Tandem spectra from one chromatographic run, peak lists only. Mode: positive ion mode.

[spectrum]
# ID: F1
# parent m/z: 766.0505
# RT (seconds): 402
125.0005 | 78
184.0735 | 1000
185.0765 | 506
186.0786 | 290
579.5314 | 105
580.5352 | 534
580.5547 | 148
625.5142 | 131
762.5870 | 338

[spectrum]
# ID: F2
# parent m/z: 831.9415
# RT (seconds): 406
86.1006 | 43
125.0009 | 69
184.0747 | 1000
185.0770 | 146
186.0755 | 78
526.3409 | 106
648.5624 | 486
772.5645 | 472
773.6376 | 55
810.6035 | 324
811.5895 | 116
811.6271 | 104

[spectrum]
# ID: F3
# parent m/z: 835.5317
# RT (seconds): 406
184.0736 | 1000
185.0770 | 110

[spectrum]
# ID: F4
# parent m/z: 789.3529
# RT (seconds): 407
125.0006 | 69
184.0733 | 1000
185.0760 | 365
186.0776 | 113
787.6052 | 259

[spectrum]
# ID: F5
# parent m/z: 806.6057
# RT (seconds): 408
184.0739 | 636
651.5301 | 27
806.6128 | 1000

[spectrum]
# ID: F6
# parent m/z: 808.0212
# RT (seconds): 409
86.1011 | 57
184.0739 | 1000
184.0974 | 145
185.0764 | 94
786.6189 | 383
787.5978 | 172
787.6140 | 129
787.6356 | 64
788.6103 | 193

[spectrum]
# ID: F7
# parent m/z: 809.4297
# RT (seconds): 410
184.0734 | 1000
626.5203 | 46
749.5118 | 44
750.5347 | 66

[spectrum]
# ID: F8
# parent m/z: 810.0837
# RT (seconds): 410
184.0737 | 1000

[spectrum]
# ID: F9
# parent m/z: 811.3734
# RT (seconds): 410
125.0005 | 42
184.0739 | 1000
185.0769 | 98

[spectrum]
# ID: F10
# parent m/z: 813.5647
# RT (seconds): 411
184.0735 | 1000
185.0767 | 258
186.0782 | 144

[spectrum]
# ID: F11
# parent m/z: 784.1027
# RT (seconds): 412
184.0734 | 1000

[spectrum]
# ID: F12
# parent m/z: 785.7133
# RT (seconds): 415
184.0738 | 1000
185.0759 | 48

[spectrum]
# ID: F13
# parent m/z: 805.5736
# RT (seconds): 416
184.0727 | 131
185.0783 | 39
396.2571 | 13
502.3316 | 61
504.3287 | 11
506.3687 | 77
603.5337 | 40
622.4705 | 16
663.4379 | 35
745.5059 | 17
746.5497 | 37
746.5715 | 17
803.0405 | 27
805.5787 | 1000

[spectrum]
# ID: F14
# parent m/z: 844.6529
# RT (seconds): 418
184.0735 | 224
785.5360 | 46
786.5990 | 1000

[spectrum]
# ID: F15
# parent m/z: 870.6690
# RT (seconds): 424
184.0735 | 139
812.6152 | 1000
870.6656 | 143

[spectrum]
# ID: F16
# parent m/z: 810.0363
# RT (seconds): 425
124.9989 | 59
184.0738 | 1000
750.5166 | 146
750.5650 | 97
784.6007 | 149
785.5869 | 45

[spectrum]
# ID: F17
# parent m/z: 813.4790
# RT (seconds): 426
125.0004 | 42
184.0736 | 1000
185.0767 | 133
811.0317 | 55

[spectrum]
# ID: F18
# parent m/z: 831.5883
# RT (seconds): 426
184.0727 | 313
185.0770 | 71
467.3647 | 98
506.3608 | 28
528.3296 | 38
629.5480 | 31
648.5252 | 84
648.5989 | 42
760.6117 | 179
772.5330 | 80
772.6141 | 83
773.6234 | 378
786.6171 | 46
831.5875 | 1000

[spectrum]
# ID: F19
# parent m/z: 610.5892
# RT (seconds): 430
59.0641 | 122
59.0722 | 97
264.2666 | 50
311.2611 | 180
312.2610 | 108
312.2811 | 54
313.2709 | 88
337.2754 | 75
338.2798 | 207
339.2764 | 179
575.5016 | 693
592.5620 | 174
610.5941 | 1000

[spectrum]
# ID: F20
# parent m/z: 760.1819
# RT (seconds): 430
184.0737 | 1000
741.6220 | 49

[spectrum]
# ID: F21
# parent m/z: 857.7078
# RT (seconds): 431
184.0729 | 282
528.3052 | 121
708.5087 | 56
738.4940 | 34
738.5230 | 40
798.5334 | 77
799.6356 | 161
811.6153 | 48
846.6423 | 25
854.8815 | 12
857.7078 | 1000

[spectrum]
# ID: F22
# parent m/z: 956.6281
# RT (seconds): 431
184.0742 | 106
762.5979 | 1000
956.6336 | 223

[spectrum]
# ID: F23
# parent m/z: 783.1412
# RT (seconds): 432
86.0957 | 48
137.1316 | 61
184.0765 | 1000
599.5549 | 586
641.5630 | 131
642.5628 | 262
723.5525 | 139
723.5715 | 209

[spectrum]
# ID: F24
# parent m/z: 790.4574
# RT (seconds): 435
125.0009 | 54
184.0737 | 1000
185.0766 | 227
186.0777 | 70
788.6140 | 85

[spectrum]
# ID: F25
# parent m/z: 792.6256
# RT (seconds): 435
125.0002 | 7
184.0730 | 111
185.0756 | 61
186.0777 | 50
187.0805 | 17
651.5351 | 50
733.6033 | 6
792.6263 | 1000

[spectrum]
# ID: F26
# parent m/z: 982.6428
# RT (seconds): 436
184.0737 | 129
788.6150 | 1000
982.6458 | 185

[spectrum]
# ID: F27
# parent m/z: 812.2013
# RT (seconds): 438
125.0009 | 49
184.0743 | 1000

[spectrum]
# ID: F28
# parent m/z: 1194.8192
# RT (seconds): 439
184.0742 | 174
619.2905 | 34
729.2872 | 46
731.4163 | 47
785.3582 | 27
811.6754 | 51
812.6718 | 50
814.6333 | 68
833.6558 | 43
841.4025 | 34
841.4264 | 29
897.4725 | 37
953.5449 | 27
1194.8177 | 1000

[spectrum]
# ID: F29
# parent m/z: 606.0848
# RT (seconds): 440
205.0405 | 98
215.1420 | 175
223.0521 | 403
271.2063 | 375
272.2097 | 124
279.1148 | 1000
280.1165 | 280
297.1248 | 196
335.1773 | 835
336.1821 | 286
343.0851 | 103
493.1927 | 126
549.2521 | 174
550.2537 | 107

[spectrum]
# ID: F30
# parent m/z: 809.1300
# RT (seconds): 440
184.0736 | 1000
624.5691 | 167
625.5674 | 298
749.2681 | 81
749.5681 | 768
773.6069 | 165
780.5453 | 125

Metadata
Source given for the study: Homo sapiens/Rattus norvegicus
Sample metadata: method: QTOF positive mode
Data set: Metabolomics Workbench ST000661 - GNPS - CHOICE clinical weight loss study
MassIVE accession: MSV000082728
